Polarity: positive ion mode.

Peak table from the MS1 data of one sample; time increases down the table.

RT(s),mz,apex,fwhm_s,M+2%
681,306.892,3.0e0,4,-
681,243.888,9.1e0,5,-
681,102.091,4.1e0,4,-
682,153.981,1.0e1,3,-
682,100.013,9.1e0,2,-
682,452.234,1.9e1,4,-
683,115.966,2.2e1,10,-
683,159.968,1.0e1,7,-
683,575.253,3.0e0,4,-
684,130.014,8.1e0,5,-
684,111.524,2.3e1,4,-
684,112.964,1.1e1,5,-
684,259.214,6.1e0,4,-
684,302.980,4.1e0,6,-
684,533.371,4.1e0,4,-
684,519.699,3.0e0,4,-
684,195.082,2.0e0,4,-
685,130.969,2.3e1,5,-
685,336.260,1.2e1,4,-
685,634.188,6.1e0,4,-
685,130.973,2.0e1,4,-
685,241.891,1.7e1,8,-
685,571.255,5.1e0,5,-
685,542.317,4.2e0,5,-
686,114.019,4.1e0,4,-
686,127.978,4.1e0,7,-
686,108.968,3.0e0,5,-
686,110.020,3.1e1,19,-
687,186.966,3.7e1,5,-
687,507.277,1.2e1,10,-
688,100.010,1.2e1,5,-
688,546.342,7.1e0,5,-
688,126.970,6.1e0,5,-
688,581.282,5.1e0,4,-
688,560.394,4.1e0,5,-
689,333.250,2.0e1,14,-
689,497.317,1.6e1,3,-
689,515.337,8.1e0,4,-
689,184.989,2.5e1,5,-
689,100.513,2.3e1,4,-
